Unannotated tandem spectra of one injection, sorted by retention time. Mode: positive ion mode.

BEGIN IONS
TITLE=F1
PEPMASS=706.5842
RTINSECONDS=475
164.147 6
177.111 10
315.306 6
365.135 100
366.140 20
685.541 11
702.568 18
703.480 6
703.569 20
704.578 8
END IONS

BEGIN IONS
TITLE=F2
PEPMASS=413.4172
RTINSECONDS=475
105.070 15
139.112 17
145.097 15
160.122 14
173.096 15
213.160 15
261.253 14
395.367 53
396.419 15
411.362 100
END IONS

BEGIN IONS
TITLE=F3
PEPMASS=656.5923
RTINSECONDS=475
117.090 7
133.087 13
177.112 7
309.186 6
313.312 8
357.330 10
415.251 6
639.505 100
640.506 27
641.499 7
END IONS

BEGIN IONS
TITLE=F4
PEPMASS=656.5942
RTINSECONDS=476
133.086 18
177.112 16
221.136 7
265.162 8
313.306 20
357.335 12
415.251 12
639.505 100
640.506 33
641.508 13
END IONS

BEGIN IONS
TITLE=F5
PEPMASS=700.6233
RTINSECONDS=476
111.084 10
133.086 15
313.309 14
337.099 15
358.341 16
401.218 10
683.530 100
684.538 50
685.543 15
698.466 14
END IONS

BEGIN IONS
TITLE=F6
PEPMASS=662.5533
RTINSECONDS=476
111.958 72
273.178 77
309.215 69
328.217 90
433.353 87
641.499 79
643.522 100
658.545 95
659.433 95
659.544 77
END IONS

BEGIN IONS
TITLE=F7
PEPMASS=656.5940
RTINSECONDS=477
133.087 19
177.113 13
221.139 11
309.191 7
313.308 23
357.340 8
595.485 7
639.504 100
640.511 46
641.513 11
END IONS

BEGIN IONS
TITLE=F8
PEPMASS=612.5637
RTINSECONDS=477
133.086 15
177.112 15
221.136 7
313.309 11
357.335 10
371.226 11
507.428 6
595.475 100
596.480 33
597.481 11
END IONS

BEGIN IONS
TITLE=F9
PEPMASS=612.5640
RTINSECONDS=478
133.086 16
177.112 17
221.138 8
265.165 7
313.311 9
357.336 11
371.228 16
595.477 100
596.481 30
597.483 9
END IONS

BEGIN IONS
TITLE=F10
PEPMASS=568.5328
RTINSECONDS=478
133.085 16
177.112 10
265.164 5
313.309 6
327.202 20
328.208 7
357.338 9
551.453 100
552.453 33
553.461 6
END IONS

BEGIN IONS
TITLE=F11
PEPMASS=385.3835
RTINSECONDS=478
135.116 13
151.146 13
159.117 16
161.140 18
163.079 10
169.101 11
177.127 10
185.133 21
213.174 14
367.337 100
END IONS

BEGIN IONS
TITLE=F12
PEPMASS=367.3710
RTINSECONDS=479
125.001 3
133.099 7
175.148 4
243.097 4
247.251 3
262.756 3
273.262 6
365.136 100
END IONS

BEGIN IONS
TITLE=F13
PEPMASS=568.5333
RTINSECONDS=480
133.084 15
177.111 19
283.265 6
313.310 27
327.199 27
357.333 9
507.422 10
551.452 100
552.456 40
553.459 7
END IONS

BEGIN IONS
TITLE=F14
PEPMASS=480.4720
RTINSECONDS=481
133.085 13
177.112 7
239.149 24
313.311 7
357.338 3
463.399 100
464.402 31
465.404 6
END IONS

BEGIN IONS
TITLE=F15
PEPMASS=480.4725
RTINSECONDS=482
133.086 14
177.112 8
221.137 4
239.149 33
313.310 9
357.338 4
463.399 100
464.402 32
465.406 5
END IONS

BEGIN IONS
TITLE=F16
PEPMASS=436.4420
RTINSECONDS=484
133.086 20
177.112 8
195.122 48
196.126 3
225.258 4
313.310 6
314.311 4
419.373 100
420.376 28
421.378 8
END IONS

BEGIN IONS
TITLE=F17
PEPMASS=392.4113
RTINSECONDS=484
133.086 12
141.162 4
151.097 100
152.098 5
313.311 8
375.347 68
376.349 19
END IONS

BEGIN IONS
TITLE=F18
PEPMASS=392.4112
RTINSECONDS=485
133.085 14
151.097 100
152.100 7
187.145 3
220.872 3
225.257 5
226.256 5
313.313 9
375.347 58
376.348 12
END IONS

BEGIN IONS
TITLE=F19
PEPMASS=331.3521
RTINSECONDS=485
105.033 28
106.033 4
107.071 10
139.077 5
148.859 5
149.059 100
150.063 11
178.131 4
295.192 4
329.194 4
END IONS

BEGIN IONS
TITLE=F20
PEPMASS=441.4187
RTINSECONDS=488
93.071 38
95.084 43
109.102 43
133.102 100
145.100 47
147.120 46
149.095 61
191.140 34
287.241 38
423.355 32
END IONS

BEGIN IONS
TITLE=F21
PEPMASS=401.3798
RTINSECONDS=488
95.082 73
107.050 50
130.080 58
131.087 56
291.267 94
303.275 83
327.234 50
365.315 67
383.328 58
399.306 100
END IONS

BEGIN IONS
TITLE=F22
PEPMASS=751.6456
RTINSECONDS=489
115.114 98
117.090 79
145.123 70
173.151 100
337.107 87
685.545 68
732.548 70
743.058 77
749.412 74
749.535 68
END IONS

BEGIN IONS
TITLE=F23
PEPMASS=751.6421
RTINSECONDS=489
115.112 89
117.093 55
173.154 100
241.218 45
327.763 66
621.438 45
748.501 55
748.577 40
749.402 58
749.508 65
END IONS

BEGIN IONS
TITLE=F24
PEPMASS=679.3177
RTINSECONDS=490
243.097 5
337.106 45
338.107 16
365.135 100
366.140 23
367.143 3
677.457 4
END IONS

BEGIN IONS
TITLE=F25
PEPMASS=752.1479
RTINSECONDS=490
117.091 78
173.154 98
175.137 100
203.180 67
231.195 98
745.667 61
749.410 76
749.486 61
750.411 87
750.531 78
END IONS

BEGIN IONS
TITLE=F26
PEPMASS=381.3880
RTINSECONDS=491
123.114 52
133.101 95
145.103 97
147.113 57
157.103 48
159.118 100
175.147 56
199.148 42
233.231 41
261.254 40
END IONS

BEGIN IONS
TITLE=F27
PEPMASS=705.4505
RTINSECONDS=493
119.080 8
163.078 10
239.085 13
312.179 9
337.098 12
365.136 100
366.139 34
521.858 9
585.429 27
586.435 19
END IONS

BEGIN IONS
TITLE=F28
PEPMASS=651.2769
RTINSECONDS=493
109.104 5
112.076 5
139.114 5
183.144 5
210.065 5
326.968 5
337.105 100
338.106 31
339.109 10
649.455 7
END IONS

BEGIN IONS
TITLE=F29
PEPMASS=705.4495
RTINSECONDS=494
166.020 9
237.066 10
339.186 12
365.136 100
366.140 10
585.441 50
586.439 18
625.440 11
702.611 22
703.516 11
END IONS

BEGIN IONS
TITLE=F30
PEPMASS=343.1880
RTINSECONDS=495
105.034 34
106.035 15
109.102 8
119.088 7
123.079 6
163.075 100
164.080 8
239.124 6
324.227 7
340.271 7
END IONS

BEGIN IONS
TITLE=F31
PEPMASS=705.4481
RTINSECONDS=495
265.101 13
337.100 14
360.177 16
365.137 100
366.138 30
395.318 15
541.405 12
585.431 51
703.423 17
703.491 17
END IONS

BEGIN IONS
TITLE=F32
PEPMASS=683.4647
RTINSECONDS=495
337.103 16
338.105 14
365.133 30
366.137 12
367.142 12
600.501 12
603.445 100
604.450 44
605.455 14
681.407 10
END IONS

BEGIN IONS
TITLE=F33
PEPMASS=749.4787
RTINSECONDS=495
115.112 36
173.154 100
231.193 38
233.175 35
269.730 34
270.221 36
289.235 33
347.280 34
629.457 58
630.464 53
END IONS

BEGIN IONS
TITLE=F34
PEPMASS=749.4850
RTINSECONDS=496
115.113 48
173.152 77
231.192 64
241.200 61
269.720 100
270.215 53
337.116 40
347.276 54
365.124 56
629.450 100
END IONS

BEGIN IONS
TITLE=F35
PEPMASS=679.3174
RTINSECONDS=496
141.109 6
267.258 4
337.104 53
338.109 18
365.137 100
366.137 37
367.131 6
369.133 6
598.490 8
599.490 7
END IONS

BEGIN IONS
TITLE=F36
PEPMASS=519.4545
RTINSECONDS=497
115.110 24
173.153 84
193.141 24
231.195 22
241.198 34
510.889 100
511.394 96
511.888 30
513.373 62
513.869 27
END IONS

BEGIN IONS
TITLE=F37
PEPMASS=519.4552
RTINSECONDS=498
115.112 31
173.154 87
231.192 29
269.722 27
510.889 100
511.397 60
511.894 39
512.398 26
513.366 52
513.874 38
END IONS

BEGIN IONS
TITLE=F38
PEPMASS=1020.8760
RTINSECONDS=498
116.115 36
173.154 100
210.187 36
231.193 79
233.172 44
267.161 36
272.091 36
307.259 34
337.096 36
481.338 34
END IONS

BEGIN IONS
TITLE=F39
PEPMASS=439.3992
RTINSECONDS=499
91.054 35
105.065 35
109.061 33
121.103 56
123.119 34
147.116 100
149.095 47
248.180 35
256.232 47
344.332 33
END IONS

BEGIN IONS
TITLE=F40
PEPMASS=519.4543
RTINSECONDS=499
173.155 48
233.173 23
243.182 23
269.719 56
289.240 23
510.890 100
511.393 94
511.897 49
513.371 67
513.871 50
END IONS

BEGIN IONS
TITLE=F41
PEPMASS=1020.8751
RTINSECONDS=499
159.115 47
173.152 82
174.157 47
184.074 49
231.198 100
289.234 69
347.283 49
387.243 57
483.308 49
641.409 51
END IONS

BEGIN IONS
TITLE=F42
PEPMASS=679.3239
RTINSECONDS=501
137.100 4
337.105 61
338.106 14
365.136 100
366.138 23
367.141 8
389.269 4
438.995 4
481.294 4
677.437 4
END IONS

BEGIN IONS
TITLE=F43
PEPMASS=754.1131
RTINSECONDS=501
115.112 16
117.089 12
173.153 18
231.196 12
443.279 13
599.429 15
743.046 12
751.573 97
752.073 100
752.574 27
END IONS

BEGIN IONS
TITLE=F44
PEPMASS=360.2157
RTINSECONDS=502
105.034 34
115.052 5
145.101 3
147.120 3
149.126 3
163.075 100
164.078 16
165.081 4
215.180 4
305.182 3
END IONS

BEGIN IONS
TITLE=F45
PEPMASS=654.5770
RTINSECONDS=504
95.083 7
209.148 6
254.281 7
287.873 7
337.103 100
338.107 41
365.140 7
405.286 7
485.416 6
503.401 7
END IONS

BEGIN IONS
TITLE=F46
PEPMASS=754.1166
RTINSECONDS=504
117.090 11
173.152 11
175.133 10
231.198 8
327.202 8
347.275 8
365.132 13
751.571 100
752.070 46
752.568 28
END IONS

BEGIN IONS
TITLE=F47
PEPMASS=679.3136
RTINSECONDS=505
283.263 3
337.104 58
338.111 15
365.136 100
366.139 26
367.144 4
676.592 4
677.431 3
677.451 4
END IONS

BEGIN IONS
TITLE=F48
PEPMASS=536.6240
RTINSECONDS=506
101.059 64
143.106 79
173.148 64
175.131 61
214.970 64
284.296 100
366.140 64
533.417 67
534.384 64
534.442 67
END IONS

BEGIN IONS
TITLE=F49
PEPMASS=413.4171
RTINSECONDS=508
159.118 27
173.133 13
177.127 13
255.211 15
261.257 14
273.221 16
301.139 14
395.365 100
396.371 22
411.363 22
END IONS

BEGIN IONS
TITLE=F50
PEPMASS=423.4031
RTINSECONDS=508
109.102 29
119.086 31
135.114 30
205.157 30
218.199 37
219.173 38
231.174 33
327.267 100
328.265 37
339.267 36
END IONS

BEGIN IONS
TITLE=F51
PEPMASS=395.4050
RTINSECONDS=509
105.071 45
133.101 65
145.102 100
147.117 28
159.116 71
173.132 42
247.239 28
255.211 44
275.271 37
289.289 31
END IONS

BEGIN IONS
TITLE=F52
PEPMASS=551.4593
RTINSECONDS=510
117.089 48
173.152 47
295.226 39
539.914 67
540.416 73
540.917 42
542.894 45
548.427 100
548.927 95
549.932 42
END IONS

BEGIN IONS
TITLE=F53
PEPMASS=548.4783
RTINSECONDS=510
115.114 20
173.154 32
231.194 21
269.721 13
295.224 14
539.912 100
540.415 64
540.910 29
542.386 48
542.892 19
END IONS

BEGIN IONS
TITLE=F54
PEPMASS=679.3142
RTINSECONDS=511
283.264 5
337.106 53
338.109 14
339.113 5
365.135 100
366.138 25
367.142 10
676.614 4
677.453 3
677.599 4
END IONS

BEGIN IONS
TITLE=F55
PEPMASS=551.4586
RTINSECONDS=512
173.153 48
298.743 38
539.913 47
540.417 65
540.918 35
542.387 47
542.893 43
548.425 100
548.929 87
549.426 46
END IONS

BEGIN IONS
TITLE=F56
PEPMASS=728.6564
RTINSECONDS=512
105.031 25
117.090 28
177.109 46
204.125 24
213.099 29
221.144 41
253.296 24
337.105 100
398.249 23
711.560 69
END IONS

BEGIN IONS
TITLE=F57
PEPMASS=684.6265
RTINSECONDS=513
177.116 25
337.105 30
338.116 29
365.141 33
366.137 31
367.147 23
415.250 40
667.533 100
668.545 24
669.555 27
END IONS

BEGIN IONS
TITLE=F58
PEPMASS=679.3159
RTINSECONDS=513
337.105 49
338.107 9
339.105 5
365.136 100
366.142 22
367.138 9
423.348 5
479.364 4
676.608 9
677.453 8
END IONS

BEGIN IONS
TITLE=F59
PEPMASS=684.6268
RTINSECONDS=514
141.114 60
177.113 100
222.163 56
294.200 60
298.282 56
315.285 54
337.101 76
366.139 94
367.136 66
667.545 72
END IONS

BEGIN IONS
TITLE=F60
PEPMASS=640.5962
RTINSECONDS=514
88.015 11
177.110 21
253.154 11
308.274 11
354.946 11
371.227 34
385.365 15
623.509 100
624.510 56
638.570 13
END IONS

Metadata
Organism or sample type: Homo sapiens
Mass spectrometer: maXis
Run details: material: skin swab
Study: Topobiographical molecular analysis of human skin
